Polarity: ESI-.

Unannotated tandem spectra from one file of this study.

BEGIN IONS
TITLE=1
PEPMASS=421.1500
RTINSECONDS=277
65.0902 23
99.0436 100
139.8681 26
221.2798 34
418.8937 27
END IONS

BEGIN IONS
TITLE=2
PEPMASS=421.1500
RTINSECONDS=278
65.2053 65
79.7997 56
80.4224 63
221.2867 100
307.6910 68
337.2674 66
END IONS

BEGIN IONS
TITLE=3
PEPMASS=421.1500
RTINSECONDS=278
50.8066 17
99.0436 90
215.9721 100
END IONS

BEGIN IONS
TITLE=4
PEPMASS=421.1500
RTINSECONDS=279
67.9347 66
84.8736 55
99.0439 100
122.8452 60
270.9691 68
END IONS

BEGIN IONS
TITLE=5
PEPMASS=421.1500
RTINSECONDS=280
95.8983 84
116.0620 100
142.0373 91
217.9036 96
221.2806 99
END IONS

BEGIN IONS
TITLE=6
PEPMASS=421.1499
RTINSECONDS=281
68.0398 57
99.0439 100
184.1483 54
221.2817 80
308.7849 50
END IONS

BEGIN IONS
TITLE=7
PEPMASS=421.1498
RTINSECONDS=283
111.4145 61
113.0028 59
169.5291 66
171.7572 66
218.0485 63
221.2930 100
223.6465 63
224.5472 60
384.7785 68
END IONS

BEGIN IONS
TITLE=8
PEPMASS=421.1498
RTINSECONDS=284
215.9513 81
215.9790 100
306.9497 37
310.1879 42
349.0520 40
418.8858 50
END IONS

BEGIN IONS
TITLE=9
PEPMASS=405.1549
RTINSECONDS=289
87.0922 8
89.0997 10
211.1483 80
231.1381 40
259.1669 10
331.1556 100
377.0335 10
END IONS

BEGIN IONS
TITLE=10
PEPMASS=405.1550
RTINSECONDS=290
96.9587 50
211.1483 100
280.3208 58
288.9814 58
END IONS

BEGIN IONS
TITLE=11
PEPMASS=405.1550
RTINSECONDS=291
75.9521 17
121.0194 20
211.1475 100
231.1373 39
END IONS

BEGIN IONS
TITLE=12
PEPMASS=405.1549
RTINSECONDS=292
50.2674 51
79.3666 49
96.9587 56
200.8070 57
211.1494 100
221.2946 73
377.5049 50
END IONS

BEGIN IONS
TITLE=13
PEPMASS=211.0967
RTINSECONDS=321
55.9468 11
121.0284 100
138.9635 28
166.9589 24
169.0641 15
182.9524 17
183.0807 19
END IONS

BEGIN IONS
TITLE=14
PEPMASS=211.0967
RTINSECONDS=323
67.0704 20
121.0280 100
138.9633 22
140.9218 20
155.1532 19
182.9535 22
183.0809 26
209.0601 26
END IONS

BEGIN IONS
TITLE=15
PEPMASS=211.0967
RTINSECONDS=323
99.0728 18
121.0279 100
122.9682 24
138.9636 29
154.9586 40
209.0594 21
END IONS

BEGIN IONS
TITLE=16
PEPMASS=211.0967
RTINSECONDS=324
61.0918 43
121.0282 100
122.9681 66
138.9631 79
166.9585 44
182.9526 98
END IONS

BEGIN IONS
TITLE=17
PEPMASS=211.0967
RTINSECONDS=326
113.9074 42
121.0279 100
136.1011 42
138.9632 77
166.9593 58
169.0639 48
171.1632 48
182.9536 55
END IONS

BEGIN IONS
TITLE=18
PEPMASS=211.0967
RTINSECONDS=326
166.9581 16
167.1064 100
178.9941 10
182.9528 19
END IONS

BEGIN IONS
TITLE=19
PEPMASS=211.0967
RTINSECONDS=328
63.0154 18
91.1173 20
121.0280 28
138.9636 100
154.9583 35
END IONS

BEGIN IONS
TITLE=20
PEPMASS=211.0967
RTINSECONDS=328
50.9144 22
51.9179 20
52.9798 26
61.9016 23
81.9893 22
121.0276 38
124.0261 23
138.9634 100
182.9531 36
END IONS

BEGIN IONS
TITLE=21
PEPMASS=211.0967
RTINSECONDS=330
111.0501 23
121.0284 29
122.9685 31
138.9636 100
154.9585 55
168.0623 25
END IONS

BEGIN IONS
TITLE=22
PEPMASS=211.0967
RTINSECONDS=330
65.2637 16
76.2476 18
167.1066 100
182.6929 21
182.9532 30
206.6155 20
END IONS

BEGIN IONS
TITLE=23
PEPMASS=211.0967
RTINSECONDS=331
85.0800 29
122.9683 55
138.9638 100
154.9585 49
173.1725 26
END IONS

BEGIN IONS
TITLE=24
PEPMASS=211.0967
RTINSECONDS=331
72.9489 17
167.1064 100
182.9543 27
END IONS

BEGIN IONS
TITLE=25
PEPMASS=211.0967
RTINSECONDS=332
51.8181 55
60.7873 54
72.6338 59
121.0283 76
138.9641 93
182.9530 100
END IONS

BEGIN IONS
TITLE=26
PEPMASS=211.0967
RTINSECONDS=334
69.9929 20
86.0784 22
122.9686 45
138.9632 100
154.9586 40
END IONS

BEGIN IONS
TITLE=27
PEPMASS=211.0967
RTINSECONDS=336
52.0279 21
69.9587 24
98.0601 17
122.9686 41
138.9636 100
154.9591 35
157.0756 20
END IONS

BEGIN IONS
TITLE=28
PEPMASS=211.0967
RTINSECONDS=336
51.0114 20
138.9634 23
141.0668 25
166.9596 30
167.1066 100
182.9544 40
184.1562 21
END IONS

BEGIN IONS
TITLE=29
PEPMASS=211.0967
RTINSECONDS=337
118.4885 47
138.9638 100
154.9587 58
END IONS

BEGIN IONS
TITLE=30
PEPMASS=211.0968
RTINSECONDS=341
126.3647 100
END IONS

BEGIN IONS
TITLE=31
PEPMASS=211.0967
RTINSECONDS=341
61.0534 81
72.9892 70
138.9642 100
151.8870 72
END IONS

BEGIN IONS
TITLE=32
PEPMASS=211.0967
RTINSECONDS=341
55.4345 18
64.6124 23
89.1889 18
97.7166 20
167.1060 100
182.9544 23
END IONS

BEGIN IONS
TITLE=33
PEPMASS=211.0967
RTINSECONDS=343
54.0896 61
104.3837 65
138.9636 100
176.9361 77
184.8896 73
END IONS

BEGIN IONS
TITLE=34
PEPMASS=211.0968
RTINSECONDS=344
58.2475 39
135.6292 51
166.9578 54
167.1067 100
182.9532 52
END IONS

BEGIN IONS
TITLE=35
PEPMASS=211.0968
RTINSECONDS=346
56.6282 49
64.7532 51
84.3331 50
90.6685 50
138.9633 66
154.9585 100
166.3342 60
182.1541 62
END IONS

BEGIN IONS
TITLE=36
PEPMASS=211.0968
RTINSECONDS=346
76.9737 56
80.0989 54
138.9633 100
167.1065 82
END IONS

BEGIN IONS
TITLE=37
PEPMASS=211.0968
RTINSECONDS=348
134.0955 74
167.1062 100
182.9531 79
209.2461 67
END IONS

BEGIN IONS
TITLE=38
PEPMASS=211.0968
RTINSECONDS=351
100.0593 71
139.1010 75
182.9530 100
193.9191 74
END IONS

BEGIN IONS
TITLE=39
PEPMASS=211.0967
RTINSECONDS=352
80.0861 51
88.0658 48
166.9583 59
167.1063 100
END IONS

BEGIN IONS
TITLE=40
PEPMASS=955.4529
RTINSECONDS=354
123.1530 84
184.8659 84
708.2430 100
728.4514 86
END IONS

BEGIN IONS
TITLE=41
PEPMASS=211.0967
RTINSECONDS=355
54.3413 52
87.3626 49
97.8362 50
138.9637 100
183.0837 49
END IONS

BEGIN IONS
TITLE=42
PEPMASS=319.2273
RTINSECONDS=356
74.9114 85
95.0226 85
97.0281 94
185.0127 100
259.9157 86
END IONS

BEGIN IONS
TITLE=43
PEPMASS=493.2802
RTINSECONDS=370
59.0126 100
211.8247 56
221.2826 54
281.9124 56
309.1931 52
389.7359 55
END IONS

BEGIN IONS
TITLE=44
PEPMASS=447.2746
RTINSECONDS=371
59.0125 100
183.0111 12
304.2793 4
311.1691 3
END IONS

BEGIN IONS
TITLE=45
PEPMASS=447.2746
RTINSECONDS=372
59.0125 100
59.9812 3
215.7576 24
304.3109 4
311.1678 22
END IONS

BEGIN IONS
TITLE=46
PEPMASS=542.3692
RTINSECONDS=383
57.0332 100
59.0125 88
66.0492 77
178.9575 82
181.7928 80
406.7448 85
END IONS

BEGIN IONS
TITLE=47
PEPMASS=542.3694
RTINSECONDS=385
116.0233 9
175.0596 45
279.2329 100
514.2543 11
515.4962 10
524.9893 10
END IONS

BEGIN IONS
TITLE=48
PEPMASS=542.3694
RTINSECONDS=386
50.7787 46
56.6154 44
70.3737 43
71.6320 45
72.7941 51
76.4428 47
221.2854 73
264.6048 56
279.2308 100
320.4164 52
END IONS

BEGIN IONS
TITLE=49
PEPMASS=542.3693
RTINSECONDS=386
56.0089 78
123.9886 87
132.1085 82
150.8536 84
239.0896 100
454.3146 89
END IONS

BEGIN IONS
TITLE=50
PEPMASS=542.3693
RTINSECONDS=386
135.0334 9
175.0602 15
215.1904 100
279.2333 20
328.8624 10
485.5198 10
END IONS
